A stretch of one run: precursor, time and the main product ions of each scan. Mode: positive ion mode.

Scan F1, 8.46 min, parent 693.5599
m/z       int
89.064    4
133.089   8
179.005   4
205.143   4
213.110   4
303.228   13
319.204   4
325.205   8
333.233   4
337.271   100
338.272   26
339.276   9
377.266   19
379.176   4
379.280   30
380.281   12
691.435   7
691.486   5

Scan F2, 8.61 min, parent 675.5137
m/z       int
87.048    5
105.071   5
133.088   7
162.039   5
185.122   6
199.094   5
221.153   5
247.194   6
309.194   5
335.253   100
336.258   21
337.263   10
363.166   5
363.248   63
364.255   14
431.254   5
488.774   5
558.784   5

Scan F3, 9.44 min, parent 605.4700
m/z       int
135.010   3
190.899   4
200.955   4
207.005   3
221.114   3
240.920   5
273.079   3
284.851   3
307.224   33
308.176   3
308.224   5
319.166   3
321.237   26
322.247   5
331.251   4
536.477   3
603.440   6
605.475   100

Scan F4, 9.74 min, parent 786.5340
m/z       int
87.053    12
117.093   23
133.091   39
143.106   11
147.104   34
159.139   19
177.113   17
186.124   21
191.129   33
199.097   23
205.145   19
213.113   16
215.145   26
222.152   11
244.162   29
447.295   12
679.409   13
786.538   100

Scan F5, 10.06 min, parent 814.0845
m/z       int
117.094   43
133.089   51
159.145   46
177.116   48
186.127   60
199.091   56
200.949   30
213.111   44
226.947   29
233.174   47
270.975   59
271.147   45
277.841   44
389.248   48
447.290   72
505.326   100
621.402   29
679.460   35

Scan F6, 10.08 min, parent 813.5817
m/z       int
103.080   46
117.094   86
133.089   97
175.133   77
177.114   77
180.107   65
186.125   79
187.119   51
191.128   53
215.147   59
226.952   100
227.125   44
233.172   46
244.166   61
273.188   54
362.928   54
474.933   49
563.377   48

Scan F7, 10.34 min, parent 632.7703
m/z       int
157.126   6
158.967   6
226.952   100
294.931   14
298.036   5
308.119   6
333.244   5
345.278   5
358.094   5
362.924   35
426.202   6
430.915   19
516.154   5

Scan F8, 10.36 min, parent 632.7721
m/z       int
123.049   5
133.090   7
158.967   8
175.134   5
185.066   5
206.128   5
226.953   100
227.972   6
304.042   6
362.928   16
371.120   5
426.292   5
430.894   6
452.788   5
564.176   5
604.404   6
629.470   12
630.458   5

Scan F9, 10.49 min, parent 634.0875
m/z       int
123.087   3
158.968   3
175.075   3
226.953   100
230.105   3
270.976   4
294.941   12
331.206   3
339.724   3
351.228   3
362.926   14
383.173   3
389.243   5
430.911   5
431.905   4
471.808   3
621.419   3
631.487   3

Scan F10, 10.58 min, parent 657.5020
m/z       int
123.048   8
163.077   8
179.069   6
181.087   8
216.930   9
226.951   11
235.122   6
237.109   7
298.876   7
303.222   7
304.840   7
312.287   10
321.233   9
337.261   13
359.261   8
377.261   9
457.325   8
657.501   100

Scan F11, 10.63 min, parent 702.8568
m/z       int
90.980    5
135.008   7
137.058   6
158.968   13
175.004   6
187.034   6
197.082   8
211.092   5
213.114   5
223.094   6
226.952   100
228.953   6
232.994   5
294.931   9
302.973   5
362.924   31
430.914   12
535.790   5

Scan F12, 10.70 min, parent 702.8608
m/z       int
135.003   3
158.965   10
175.137   5
226.953   100
227.952   5
283.206   3
294.932   7
296.993   6
298.969   3
362.924   21
386.300   4
430.918   8
531.463   3
623.530   3
641.565   3
682.793   3

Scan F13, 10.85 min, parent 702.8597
m/z       int
158.972   14
162.052   3
171.126   3
226.953   100
227.959   3
239.089   3
267.115   4
271.067   3
281.133   3
310.981   4
319.145   3
362.930   12
371.083   3
389.245   3
430.910   8
462.195   3
570.161   3
671.369   3

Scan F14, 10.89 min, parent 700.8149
m/z       int
81.039    8
117.093   8
158.966   13
161.117   7
226.952   100
235.149   8
257.837   9
294.944   14
296.180   8
362.891   11
362.930   75
374.729   6
423.234   6
430.918   65
497.201   6
498.905   8
541.817   8
565.216   7

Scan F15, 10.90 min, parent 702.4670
m/z       int
135.009   5
157.127   7
165.105   4
191.134   6
226.917   5
226.953   100
271.148   4
294.938   17
362.925   36
363.924   6
365.123   4
430.914   47
431.305   5
498.907   9
565.274   6
616.380   4
635.471   5
699.478   9

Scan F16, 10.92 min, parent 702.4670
m/z       int
213.109   6
217.111   7
226.951   100
228.928   6
253.112   7
271.138   7
279.148   6
281.136   10
294.940   13
362.925   54
374.732   6
430.910   67
439.250   6
453.095   7
464.946   6
480.940   6
498.902   12
569.422   6

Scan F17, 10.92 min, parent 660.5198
m/z       int
123.115   7
134.998   11
219.209   9
223.093   9
226.950   8
246.045   10
321.244   8
323.252   61
325.265   7
337.273   23
345.187   7
359.251   9
378.256   8
379.273   11
657.510   13
657.586   9
658.516   9
660.522   100

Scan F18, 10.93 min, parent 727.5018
m/z       int
175.135   8
181.087   7
200.950   6
219.135   8
222.152   8
223.146   6
226.951   7
245.156   6
349.172   5
353.120   5
536.235   5
659.520   100
660.532   30
661.522   8
685.436   35
686.423   26
702.479   9
725.608   7

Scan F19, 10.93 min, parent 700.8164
m/z       int
99.097    8
176.156   9
189.151   7
195.099   10
197.078   6
209.080   7
226.949   100
294.933   17
295.166   8
362.924   93
363.926   11
395.251   10
430.909   48
435.259   7
498.908   10
503.327   7
563.270   7
566.883   7

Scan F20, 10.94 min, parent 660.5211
m/z       int
123.046   8
158.963   10
179.068   6
197.078   6
259.307   6
323.251   65
324.254   10
324.884   6
337.271   19
359.263   11
379.277   20
380.288   8
455.245   6
458.810   8
495.262   8
600.562   6
657.619   7
660.525   100

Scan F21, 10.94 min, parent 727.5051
m/z       int
132.991   5
177.116   6
220.140   5
226.944   12
233.169   5
255.108   6
272.167   6
323.239   8
338.271   7
544.303   6
592.998   5
659.431   8
659.518   100
660.516   44
661.523   18
685.444   26
686.359   5
686.437   15

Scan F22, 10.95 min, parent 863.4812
m/z       int
90.976    5
95.092    5
117.092   5
133.092   4
135.004   5
158.966   63
165.071   5
179.118   5
226.950   100
235.130   5
287.002   5
331.215   5
332.313   5
351.175   5
367.160   5
420.876   5
659.512   28
660.533   14

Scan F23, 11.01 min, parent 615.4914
m/z       int
103.020   7
135.010   8
147.122   7
205.045   11
207.028   6
213.114   6
216.921   9
219.136   5
253.104   10
253.134   7
294.163   6
323.157   6
343.225   10
383.231   6
411.191   6
543.484   6
613.497   10
615.499   100

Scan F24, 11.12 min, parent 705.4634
m/z       int
158.962   14
173.154   7
226.953   100
230.995   6
268.116   6
294.938   14
295.939   6
362.927   23
369.010   6
462.887   5
499.210   6
607.356   6
637.471   23
637.540   7
638.467   11
639.480   9
665.413   6
703.592   6

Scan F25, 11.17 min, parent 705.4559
m/z       int
90.980    8
158.963   9
162.995   7
175.035   4
189.052   4
200.955   7
226.951   100
230.987   6
245.163   4
295.152   5
310.930   5
323.201   4
337.288   5
347.191   4
502.901   4
637.479   29
638.484   26
639.485   9

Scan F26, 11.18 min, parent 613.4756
m/z       int
123.042   7
135.005   22
150.134   5
158.965   10
181.085   10
184.985   5
191.032   7
193.085   7
200.950   8
203.063   6
205.045   9
226.951   12
242.984   5
270.979   24
283.266   6
295.147   7
345.243   6
613.480   100

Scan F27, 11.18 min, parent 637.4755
m/z       int
132.989   13
158.965   40
163.001   12
193.081   9
198.121   7
209.119   7
212.094   6
219.135   6
226.953   100
227.953   10
283.262   13
298.042   7
301.133   8
311.292   14
312.302   9
359.251   6
362.919   6
637.475   51

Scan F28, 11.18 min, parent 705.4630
m/z       int
90.980    9
158.965   17
162.052   5
226.952   75
227.953   9
228.959   6
298.028   5
333.275   7
337.272   5
362.926   13
364.941   5
425.211   5
430.908   10
449.263   5
637.479   100
638.427   5
638.491   48
639.487   15

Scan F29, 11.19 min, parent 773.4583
m/z       int
117.121   4
158.964   6
175.039   5
193.117   7
219.163   4
226.951   81
323.680   4
362.930   22
363.932   4
431.240   4
435.089   4
451.160   5
467.182   5
491.801   5
500.950   4
637.481   100
638.482   63
639.485   6

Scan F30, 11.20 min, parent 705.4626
m/z       int
90.984    3
158.969   5
163.003   3
223.098   2
226.954   17
227.961   3
270.983   2
301.213   3
304.235   2
337.268   3
357.248   3
637.482   100
638.488   44
639.495   9

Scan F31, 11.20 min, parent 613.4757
m/z       int
135.009   22
168.110   6
173.020   6
198.957   8
203.064   5
209.089   5
270.983   6
285.120   5
295.147   7
325.156   8
611.464   5
613.484   100

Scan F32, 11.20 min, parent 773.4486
m/z       int
158.970   3
200.136   2
226.953   19
227.942   2
235.136   2
301.219   5
336.202   2
353.196   2
362.930   3
430.913   3
477.246   2
637.387   2
637.484   100
638.486   40
639.487   11
640.500   3

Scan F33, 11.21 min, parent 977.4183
m/z       int
158.967   12
226.953   100
227.956   3
294.938   3
362.927   17

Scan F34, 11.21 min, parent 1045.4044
m/z       int
133.091   3
148.103   3
158.966   9
212.097   3
226.918   4
226.953   100
227.947   3
272.193   3
294.942   12
298.028   3
298.971   3
362.926   51
363.936   6
379.173   3
430.915   32
431.916   5
637.485   4
770.853   4

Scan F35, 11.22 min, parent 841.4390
m/z       int
90.983    11
99.086    3
123.050   2
147.107   3
158.968   68
159.969   3
160.974   3
193.086   2
226.953   100
227.957   4
228.959   2
229.039   2
298.975   2
362.931   8
409.265   2
430.917   11
498.910   3
637.481   8

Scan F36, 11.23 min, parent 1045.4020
m/z       int
158.959   5
201.988   4
205.049   6
226.954   100
227.959   15
265.109   4
266.104   4
294.940   18
295.121   4
357.239   4
360.004   5
362.926   58
385.180   4
430.912   27
432.891   4
515.239   4
637.488   4
717.416   5

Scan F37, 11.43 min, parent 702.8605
m/z       int
84.090    4
123.124   4
158.968   12
226.952   100
227.946   5
257.141   3
294.934   3
355.149   3
362.930   12
363.919   3
365.220   4
403.266   3
430.911   7
436.439   4
449.253   3
480.839   4
506.843   3
569.293   3

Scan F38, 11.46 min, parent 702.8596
m/z       int
123.128   7
226.952   100
237.110   6
294.945   18
295.151   8
296.994   11
302.160   6
324.177   6
329.269   5
362.922   53
430.915   62
434.009   6
463.291   6
513.449   6
593.150   5
611.909   8
637.479   6
638.480   5

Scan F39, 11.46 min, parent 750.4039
m/z       int
135.005   10
157.125   8
177.108   9
226.948   17
270.978   15
309.168   6
327.139   10
354.154   6
410.039   7
411.197   6
474.942   13
483.226   7
546.865   7
709.382   100
710.387   43
711.376   44
712.395   16
713.389   6

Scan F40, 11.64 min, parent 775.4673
m/z       int
137.062   8
158.969   9
183.114   5
226.957   15
254.057   6
254.094   6
270.982   6
297.144   6
298.971   7
335.246   6
367.112   5
376.168   7
435.182   6
639.495   100
640.422   7
640.504   33
641.506   12
710.528   6

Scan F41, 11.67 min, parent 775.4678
m/z       int
117.095   6
158.965   15
159.143   6
163.973   6
177.113   6
191.128   7
226.955   18
298.974   8
305.198   7
309.122   8
435.181   6
456.235   6
515.368   6
628.510   6
639.495   100
640.504   70
641.523   10
709.546   7

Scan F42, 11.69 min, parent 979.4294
m/z       int
123.058   4
158.963   14
172.109   4
199.098   5
200.134   4
209.089   4
226.952   100
270.983   4
350.170   4
362.925   11
363.927   4
365.166   4
408.167   4
430.921   4
436.994   4
764.944   4
975.638   4
975.741   4

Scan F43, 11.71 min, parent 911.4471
m/z       int
90.981    4
158.964   12
226.952   100
247.082   4
251.131   5
271.120   4
281.141   4
294.941   12
295.942   5
303.079   3
362.924   6
365.158   4
381.188   4
430.911   7
449.126   3
503.203   4
639.495   5
666.254   4

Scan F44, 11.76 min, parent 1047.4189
m/z       int
117.095   4
123.050   5
157.119   4
158.972   4
222.123   4
226.910   7
226.953   100
227.951   5
294.942   24
295.935   4
296.999   6
355.071   4
362.925   48
363.937   4
430.917   43
431.245   6
431.906   10
433.185   7

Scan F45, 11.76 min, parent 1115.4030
m/z       int
158.971   13
162.067   5
175.131   5
215.101   5
226.921   7
226.953   100
294.935   8
311.142   10
323.159   5
362.925   76
423.189   6
430.913   42
431.935   5
474.943   5
485.306   5
498.904   26
552.023   5
841.786   6

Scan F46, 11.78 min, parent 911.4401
m/z       int
90.984    2
158.967   12
226.952   100
227.954   5
294.941   12
639.502   4
640.502   3

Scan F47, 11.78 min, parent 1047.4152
m/z       int
221.112   5
226.955   100
229.003   4
258.897   5
294.938   33
305.000   4
362.929   70
363.933   10
381.185   6
383.205   4
428.132   5
430.870   6
430.919   15
510.699   5
571.360   4
875.013   4

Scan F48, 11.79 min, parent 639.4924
m/z       int
81.068    3
97.070    3
110.110   3
205.085   3
207.139   3
235.152   3
237.111   6
251.131   3
283.266   6
293.142   3
295.164   3
303.228   3
304.231   3
323.145   3
337.271   16
359.253   8
637.385   4
639.498   100

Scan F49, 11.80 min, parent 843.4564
m/z       int
90.983    12
158.966   77
172.113   2
177.112   3
205.141   2
226.953   100
227.959   3
639.498   6
640.486   3

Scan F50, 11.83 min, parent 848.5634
m/z       int
90.989    6
100.095   7
158.967   6
226.952   100
227.960   16
228.957   15
230.042   7
230.991   18
231.064   6
233.038   10
253.103   8
259.176   6
271.159   6
639.473   6
640.501   10
689.240   6
778.446   6
801.471   6

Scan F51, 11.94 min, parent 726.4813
m/z       int
685.438   100
686.441   43
687.445   11

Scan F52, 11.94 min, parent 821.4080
m/z       int
158.964   7
163.004   6
175.038   6
177.113   7
226.950   11
313.202   6
333.973   7
334.180   8
401.178   6
423.202   8
430.291   7
476.327   7
483.243   7
551.145   6
632.807   6
685.435   100
686.446   25
687.456   6

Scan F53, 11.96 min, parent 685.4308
m/z       int
685.437   100

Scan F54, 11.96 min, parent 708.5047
m/z       int
123.045   6
226.949   7
251.127   6
293.136   6
495.268   47
496.258   11
551.328   96
552.334   28
553.338   12
607.390   100
608.397   29
609.399   19
639.491   96
640.499   36
641.499   19
663.455   68
664.455   35
665.462   6

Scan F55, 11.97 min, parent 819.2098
m/z       int
132.995   5
158.118   4
159.076   4
161.124   4
215.128   6
226.953   14
311.014   5
362.934   7
398.365   4
405.955   4
438.282   4
539.218   4
639.506   5
683.959   4
685.433   100
686.435   41
687.471   6
817.670   6

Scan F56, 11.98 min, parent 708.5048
m/z       int
226.955   10
232.021   5
294.253   5
439.193   17
495.211   5
495.266   57
496.272   20
551.330   100
552.334   30
553.339   8
607.393   83
608.392   23
609.403   6
639.496   57
640.505   24
641.514   6
663.453   77
664.451   40

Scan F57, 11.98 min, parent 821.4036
m/z       int
103.077   4
117.127   5
158.965   4
176.068   4
199.097   4
226.908   5
226.947   5
270.983   7
277.055   4
279.015   5
365.199   4
447.300   4
495.316   4
685.439   100
686.443   43
687.443   14
693.834   4
732.044   6

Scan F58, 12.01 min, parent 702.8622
m/z       int
99.071    5
158.968   23
165.093   5
176.066   7
179.118   6
200.959   6
209.075   5
213.114   5
226.951   100
237.032   5
265.141   6
292.013   5
325.100   5
362.933   19
399.138   6
551.322   6
639.497   7

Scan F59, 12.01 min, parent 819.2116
m/z       int
83.091    6
157.084   6
158.115   8
160.136   6
177.131   6
186.108   6
226.952   16
237.116   7
239.126   7
285.129   6
362.930   8
395.942   6
475.934   6
611.342   6
685.357   14
685.437   100
686.448   31
750.541   5

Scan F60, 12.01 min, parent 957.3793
m/z       int
117.099   8
158.972   12
191.130   6
200.133   7
226.953   82
237.111   7
291.131   7
293.136   23
294.181   7
295.124   16
295.155   100
296.159   20
297.128   11
298.140   6
463.061   6
563.347   9
685.447   19
686.444   7

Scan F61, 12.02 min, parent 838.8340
m/z       int
173.083   14
175.037   7
200.002   6
219.024   7
226.955   100
235.138   7
251.122   7
251.188   6
288.695   7
294.932   8
362.929   30
385.257   6
430.914   33
431.914   6
496.358   8
498.905   10
507.191   8
628.367   6

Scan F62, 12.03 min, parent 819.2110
m/z       int
133.085   5
157.086   6
177.108   6
181.086   10
226.949   14
233.169   6
237.129   10
247.207   5
302.784   6
396.358   5
399.198   6
430.911   7
484.980   7
684.023   6
685.431   100
686.443   28
815.426   6
817.623   6

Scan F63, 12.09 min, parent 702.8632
m/z       int
79.061    7
90.980    11
137.057   5
157.091   5
158.965   10
226.953   100
231.102   6
237.016   5
261.044   5
285.123   4
315.074   4
337.214   4
362.924   9
376.261   5
430.912   15
441.241   5
578.387   6
613.531   5

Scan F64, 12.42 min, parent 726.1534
m/z       int
195.098   5
226.955   13
233.180   5
270.981   9
273.019   5
281.998   5
321.223   5
323.149   5
327.146   6
367.174   5
383.176   5
383.234   5
397.185   5
463.844   6
685.441   100
686.428   32
687.441   21
688.441   5

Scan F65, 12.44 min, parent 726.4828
m/z       int
180.072   6
181.087   7
226.966   8
234.151   5
239.277   8
315.120   6
357.218   7
453.187   5
676.505   6
677.153   7
685.354   7
685.437   100
686.434   37
687.447   11

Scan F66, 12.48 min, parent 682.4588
m/z       int
125.022   51
195.108   60
205.054   54
226.949   75
251.131   73
270.975   70
325.117   43
339.148   62
340.982   44
341.015   58
406.948   41
474.930   44
481.237   48
519.176   44
615.499   100
617.494   53
619.404   46
663.445   61

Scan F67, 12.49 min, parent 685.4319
m/z       int
143.110   4
152.057   4
211.092   4
221.112   5
226.952   13
249.112   5
277.099   4
281.127   4
285.033   5
295.146   5
323.014   4
325.155   4
433.061   4
481.128   4
615.397   4
615.496   12
683.631   7
685.437   100

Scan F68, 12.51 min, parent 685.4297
m/z       int
134.997   6
159.041   4
201.053   4
218.134   5
226.949   7
237.112   7
249.185   4
252.968   4
275.118   4
278.117   4
295.148   6
344.344   4
347.277   4
409.214   4
599.798   4
615.512   4
621.495   4
685.436   100

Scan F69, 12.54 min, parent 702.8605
m/z       int
145.022   5
158.969   16
159.040   4
197.092   8
217.121   5
226.953   100
227.953   9
227.982   6
231.060   5
251.060   5
293.102   4
294.939   9
362.929   15
385.181   5
395.974   5
430.807   5
430.908   5
603.543   8

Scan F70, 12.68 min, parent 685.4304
m/z       int
104.990   7
175.035   6
226.950   8
253.105   6
269.135   10
284.951   6
287.129   12
292.012   6
321.139   6
367.157   7
373.346   7
383.164   7
417.162   6
615.508   18
616.511   18
617.497   9
683.132   7
685.435   100

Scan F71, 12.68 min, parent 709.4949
m/z       int
135.006   4
177.093   5
181.085   4
250.119   4
303.082   4
303.240   4
339.289   6
353.191   4
359.264   3
390.183   4
437.188   5
437.265   4
495.265   5
551.328   5
641.507   100
642.513   39
643.496   4
643.536   11

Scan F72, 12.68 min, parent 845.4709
m/z       int
90.981    12
158.967   87
160.970   5
163.002   5
177.047   4
195.098   6
226.952   100
227.957   5
238.998   5
239.124   5
240.969   6
286.078   4
319.112   4
362.931   4
385.170   4
435.254   4
483.392   4
641.512   8

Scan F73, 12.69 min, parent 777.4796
m/z       int
158.965   12
159.974   5
179.071   6
209.079   6
224.125   4
226.955   11
236.980   4
237.115   5
278.066   4
279.124   7
339.293   6
360.903   4
430.911   6
443.218   5
641.513   100
642.516   40
642.569   10
643.521   18

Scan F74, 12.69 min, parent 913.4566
m/z       int
158.969   13
226.953   100
229.962   2
244.946   2
270.951   2
294.938   12
294.997   2
422.224   2
434.945   3
439.054   2
441.122   3
641.104   2
641.524   2
736.057   2
909.658   2

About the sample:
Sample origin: Mus musculus
Mass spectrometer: maXis 4G
Sample: treatment: taurocholic acid gavage; material: feces; time: time point 3; extract: methanol-water (7:3)
Dataset: Bile acids gavage experiment
